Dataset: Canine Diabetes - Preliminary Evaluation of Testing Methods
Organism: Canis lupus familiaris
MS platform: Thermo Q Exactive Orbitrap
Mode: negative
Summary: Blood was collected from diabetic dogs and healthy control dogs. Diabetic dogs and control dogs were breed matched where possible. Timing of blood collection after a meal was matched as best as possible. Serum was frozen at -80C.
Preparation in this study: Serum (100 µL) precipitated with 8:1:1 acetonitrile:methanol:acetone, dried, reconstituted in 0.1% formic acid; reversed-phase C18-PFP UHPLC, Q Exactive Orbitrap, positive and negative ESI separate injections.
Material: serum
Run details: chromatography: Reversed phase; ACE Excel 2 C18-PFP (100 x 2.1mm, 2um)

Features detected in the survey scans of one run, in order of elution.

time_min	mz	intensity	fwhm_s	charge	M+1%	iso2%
0.75	205.0520	5.2e5	2	-	-	-
0.75	365.0898	4.4e5	2	-	-	-
0.75	140.9863	4.2e5	3	-	-	-
0.75	403.0818	3.8e5	1	-	-	-
0.75	306.1001	3.7e5	1	-	-	-
0.75	382.1043	2.9e5	2	-	-	-
0.75	409.0802	2.5e5	1	-	-	-
0.75	185.0035	1.1e5	2	-	-	-
0.75	154.0275	8.1e4	3	-	-	-
0.75	152.9958	5.0e5	3	-	-	-
0.75	457.1005	3.6e5	1	-	-	-
0.75	379.0677	3.1e5	1	-	-	-
0.75	84.9507	2.6e5	2	-	-	-
0.75	205.0833	2.4e5	3	-	-	-
0.75	350.0305	2.3e5	1	-	-	-
0.75	350.0776	2.2e5	2	-	-	-
0.75	321.0441	2.1e5	1	-	-	-
0.75	313.0415	2.0e5	2	-	-	-
0.75	384.1042	1.9e5	1	-	-	-
0.75	130.0510	1.8e5	4	-	-	-
0.75	465.0871	1.7e5	1	-	-	-
0.75	347.0782	1.6e5	1	-	-	-
0.75	321.0274	1.4e5	2	-	-	-
0.75	352.0273	9.9e4	3	-	-	-
0.75	174.0412	7.7e4	1	-	-	-
0.76	156.8953	4.1e5	3	-	-	-
0.76	242.0513	3.9e5	2	-	-	-
0.76	288.0525	2.9e5	2	-	-	-
0.76	168.9811	2.1e5	2	-	-	-
0.76	274.0251	2.1e5	2	-	-	-
0.76	216.1353	2.0e5	2	-	-	-
0.76	144.8697	1.7e5	2	-	-	-
0.76	229.0474	1.7e5	2	-	-	-
0.76	154.8985	5.7e5	4	-	-	-
0.76	75.0081	4.9e5	1	-	-	-
0.76	114.9842	2.7e5	2	-	-	-
0.76	126.9223	1.9e5	3	-	-	-
0.76	146.8667	1.8e5	1	-	-	-
0.76	337.0948	1.6e5	1	-	-	-
0.76	167.0444	1.5e5	1	-	-	-
0.76	125.9907	1.3e5	1	-	-	-
0.76	249.0419	4.3e5	2	-	-	-
0.76	177.0024	4.1e5	2	-	-	-
0.76	256.0595	3.5e5	5	-	-	-
0.76	94.9804	2.4e5	3	-	-	-
0.76	293.0320	2.4e5	2	-	-	-
0.76	203.9834	2.4e5	1	-	-	-
0.76	157.0273	1.6e5	2	-	-	-
0.76	503.1429	1.5e5	1	-	-	-
0.76	511.1283	1.3e5	1	-	-	-
0.77	138.9707	6.2e5	2	-	-	-
0.77	171.0413	4.2e5	2	-	-	-
0.77	262.0733	4.1e5	2	-	-	-
0.77	247.0264	2.8e5	1	-	-	-
0.77	263.0208	2.8e5	2	-	-	-
0.77	250.0934	2.6e5	3	-	-	-
0.77	297.0733	2.4e5	1	-	-	-
0.77	321.0630	2.2e5	1	-	-	-
0.77	176.0052	1.8e5	1	-	-	-
0.77	206.0014	1.7e5	2	-	-	-
0.77	204.0041	6.4e5	2	-	-	-
0.77	252.0659	4.7e5	2	-	-	-
0.77	307.0474	3.7e5	2	1	30	-
0.77	265.0738	2.9e5	2	-	-	-
0.77	339.0737	2.1e5	1	-	-	-
0.77	367.0691	2.0e5	1	-	-	-
0.77	117.0363	1.8e5	1	-	-	-
0.77	308.0678	1.8e5	2	-	-	-
0.77	244.0268	1.7e5	2	-	-	-
0.77	229.9656	1.5e5	2	-	-	-
0.77	225.9864	1.5e5	2	-	-	-
0.77	279.9555	1.4e5	2	-	-	-
0.77	270.0551	1.4e5	2	-	-	-
0.77	335.0428	1.1e5	1	-	-	-
0.77	337.0579	1.0e5	1	-	-	-
0.77	281.9530	1.0e5	2	-	-	-
0.77	283.9679	9.7e4	2	-	-	-
0.77	335.0238	8.4e4	2	-	-	-
0.77	179.0197	6.4e5	3	-	-	-
0.77	293.0680	5.9e5	2	-	-	-
0.77	234.0660	4.3e5	1	-	-	-
0.77	187.0191	3.3e5	3	-	-	-
0.77	343.0902	3.1e5	2	-	-	-
0.77	157.0618	2.5e5	2	-	-	-
0.77	280.0306	1.4e5	1	-	-	-
0.77	263.0575	1.4e5	1	-	-	-
0.77	369.0851	1.0e5	1	-	-	-
0.78	292.0028	5.0e5	2	-	-	-
0.78	254.0143	4.4e5	2	-	-	-
0.78	256.0126	4.3e5	2	-	-	-
0.78	166.0179	4.1e5	2	-	-	-
0.78	223.9944	3.0e5	2	-	-	-
0.78	167.0127	1.4e5	3	-	-	-
0.78	347.9641	1.2e5	2	-	-	-
0.78	345.1053	1.1e5	2	-	-	-
0.78	176.0563	1.1e5	1	-	-	-
0.78	162.0091	1.0e5	1	-	-	-
0.78	178.0290	9.2e4	2	-	-	-
0.78	250.9934	8.2e4	2	-	-	-
0.78	175.0851	4.0e5	2	-	-	-
